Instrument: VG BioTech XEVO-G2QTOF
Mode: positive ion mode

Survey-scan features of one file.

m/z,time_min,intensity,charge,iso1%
709.217,3.78,1.4e2,-,-
543.191,3.78,1.3e2,-,-
417.160,3.79,5.1e2,-,-
197.079,3.79,4.9e2,-,-
1058.395,3.79,3.9e2,-,-
738.318,3.79,3.7e2,-,-
139.110,3.79,2.5e2,-,-
590.194,3.81,5.9e2,-,-
135.116,3.81,4.3e2,-,-
107.085,3.81,4.2e2,-,-
645.187,3.83,5.1e2,-,-
128.950,3.83,1.2e2,-,-
533.184,3.88,3.8e2,-,-
668.247,3.88,1.9e2,-,-
219.169,3.88,1.5e2,-,-
604.258,3.90,4.0e2,-,-
682.235,3.90,2.9e2,-,-
624.248,3.90,1.5e2,-,-
577.271,3.95,4.7e2,-,-
484.203,3.95,3.6e2,-,-
511.202,3.95,3.6e2,-,-
622.284,3.95,2.1e2,-,-
622.269,3.97,5.5e2,-,-
147.115,3.97,3.0e2,-,-
130.963,3.97,1.8e2,-,-
523.220,3.97,1.5e2,-,-
151.111,4.01,5.0e2,-,-
173.131,4.01,4.3e2,-,-
634.227,4.01,2.9e2,-,-
401.166,4.01,2.2e2,-,-
573.211,4.01,2.0e2,-,-
182.985,4.01,2.0e2,-,-
372.185,4.01,1.4e2,-,-
348.199,4.03,4.0e2,-,-
499.144,4.03,4.0e2,-,-
837.294,4.03,3.0e2,-,-
167.106,4.03,2.1e2,-,-
369.190,4.03,2.0e2,-,-
853.318,4.03,1.2e2,-,-
684.258,4.05,2.7e2,-,-
820.375,4.05,2.2e2,-,-
265.154,4.05,1.9e2,-,-
175.146,4.07,3.8e2,-,-
135.116,4.07,3.6e2,-,-
193.159,4.07,3.0e2,-,-
698.238,4.07,1.6e2,-,-
175.148,4.09,4.6e2,-,-
153.090,4.09,2.4e2,-,-
135.114,4.09,2.0e2,-,-
149.131,4.14,5.6e2,-,-
195.141,4.14,4.6e2,-,-
221.155,4.14,2.4e2,-,-
201.163,4.16,2.8e2,-,-
153.128,4.16,1.5e2,-,-
653.150,4.18,3.0e2,-,-
253.183,4.18,2.7e2,-,-
577.260,4.18,2.5e2,-,-
492.197,4.18,2.0e2,-,-
145.048,4.18,1.5e2,-,-
209.081,4.18,1.4e2,-,-
177.054,4.20,6.0e2,-,-
594.302,4.20,2.5e2,-,-
197.118,4.20,2.3e2,-,-
523.349,4.20,1.8e2,-,-
662.270,4.20,1.8e2,-,-
208.142,4.20,1.4e2,-,-
541.207,4.22,3.4e2,-,-
110.020,4.22,3.3e2,-,-
239.163,4.22,2.3e2,-,-
233.114,4.22,2.1e2,-,-
463.205,4.22,1.5e2,-,-
693.267,4.22,1.4e2,-,-
473.206,4.26,5.2e2,-,-
620.262,4.26,5.0e2,-,-
235.167,4.26,4.9e2,-,-
637.250,4.26,4.9e2,-,-
161.132,4.26,2.4e2,-,-
527.186,4.26,2.4e2,-,-
628.251,4.26,2.0e2,-,-
695.295,4.27,4.8e2,-,-
654.256,4.27,3.5e2,-,-
455.197,4.27,3.2e2,-,-
251.131,4.27,3.2e2,-,-
532.190,4.27,1.4e2,-,-
672.261,4.29,5.6e2,1,25
237.147,4.29,2.1e2,-,-
163.112,4.29,2.0e2,-,-
165.126,4.29,1.8e2,-,-
859.372,4.29,1.6e2,-,-
175.149,4.31,3.6e2,-,-
501.230,4.31,2.8e2,-,-
123.080,4.31,2.7e2,-,-
690.268,4.31,2.4e2,-,-
610.186,4.31,2.4e2,-,-
465.195,4.31,2.1e2,-,-
130.004,4.31,1.6e2,-,-
668.220,4.33,6.0e2,-,-
636.261,4.33,5.1e2,-,-
205.085,4.33,4.7e2,-,-
236.140,4.33,2.7e2,-,-
255.154,4.33,1.6e2,-,-
189.163,4.33,1.3e2,-,-
137.093,4.35,5.5e2,-,-
402.166,4.35,4.5e2,-,-
233.153,4.35,3.6e2,-,-
621.202,4.35,2.5e2,-,-
513.213,4.35,2.4e2,-,-
775.296,4.35,2.0e2,-,-
677.274,4.35,1.5e2,-,-
579.384,4.39,6.0e2,-,-
573.199,4.39,4.8e2,-,-
251.134,4.39,4.6e2,-,-
775.274,4.39,4.6e2,-,-
788.195,4.39,2.6e2,-,-
213.182,4.39,2.5e2,-,-
646.197,4.39,2.3e2,-,-
325.122,4.39,2.2e2,-,-
837.308,4.39,1.8e2,-,-
579.290,4.39,1.4e2,-,-
577.286,4.41,4.0e2,-,-
817.232,4.41,2.8e2,-,-
835.272,4.41,2.6e2,-,-
834.281,4.42,4.6e2,-,-
834.258,4.42,4.5e2,-,-
852.280,4.44,5.0e2,-,-
151.111,4.44,4.7e2,-,-
417.273,4.44,2.6e2,-,-
155.106,4.44,1.6e2,-,-
147.931,4.44,1.4e2,-,-
111.021,4.46,2.8e2,-,-
287.054,4.46,2.6e2,-,-
565.214,4.48,6.0e2,-,-
588.275,4.48,2.0e2,-,-
689.229,4.48,1.8e2,-,-
1048.449,4.52,2.8e2,-,-
622.230,4.52,1.6e2,-,-
193.156,4.54,5.5e2,-,-
207.139,4.54,4.3e2,-,-
121.102,4.54,3.8e2,-,-
607.254,4.54,3.7e2,-,-
164.038,4.54,2.3e2,-,-
971.361,4.54,1.6e2,-,-
173.130,4.56,5.6e2,-,-
393.185,4.56,3.5e2,-,-
528.192,4.56,2.3e2,-,-
225.145,4.56,2.3e2,-,-
680.253,4.56,1.7e2,-,-
109.101,4.56,1.6e2,-,-
583.219,4.56,1.6e2,-,-
605.274,4.56,1.4e2,-,-
219.174,4.58,3.5e2,-,-
652.223,4.58,3.5e2,-,-
560.263,4.58,2.7e2,-,-
618.235,4.58,1.9e2,-,-
809.295,4.58,1.6e2,-,-
706.250,4.60,3.7e2,-,-
158.003,4.60,3.7e2,-,-
159.116,4.60,1.8e2,-,-
177.162,4.60,1.4e2,-,-
646.262,4.64,5.7e2,-,-
119.086,4.64,5.6e2,-,-
589.272,4.64,5.0e2,-,-
251.136,4.64,3.6e2,-,-
339.248,4.64,2.1e2,-,-
177.056,4.64,2.0e2,-,-
237.182,4.64,2.0e2,-,-
127.039,4.64,1.7e2,-,-
665.386,4.65,4.3e2,-,-
608.287,4.65,2.9e2,-,-
205.123,4.65,2.2e2,-,-
233.194,4.65,2.1e2,-,-
505.337,4.65,1.6e2,-,-
837.290,4.65,1.5e2,-,-
233.117,4.65,1.4e2,-,-
588.264,4.66,6.0e2,-,-
606.268,4.68,5.4e2,1,40
649.291,4.68,2.1e2,-,-
511.196,4.70,3.0e2,-,-
685.399,4.70,1.2e2,-,-
539.348,4.72,5.3e2,-,-
175.148,4.72,5.2e2,-,-
417.155,4.72,4.9e2,-,-
692.241,4.72,4.1e2,-,-
217.156,4.72,3.2e2,-,-
688.205,4.72,2.9e2,-,-
369.124,4.72,2.7e2,-,-
628.252,4.72,2.3e2,-,-
224.165,4.72,2.2e2,-,-
211.167,4.72,1.6e2,-,-
158.960,4.74,5.1e2,-,-
819.286,4.74,3.4e2,-,-
707.228,4.74,2.1e2,-,-
195.138,4.78,1.3e2,-,-
643.247,4.82,5.3e2,-,-
455.205,4.82,1.5e2,-,-
806.328,4.84,5.9e2,-,-
644.263,4.84,1.2e2,-,-
678.240,4.86,4.9e2,-,-
674.206,4.86,2.1e2,-,-
577.267,4.86,1.3e2,-,-
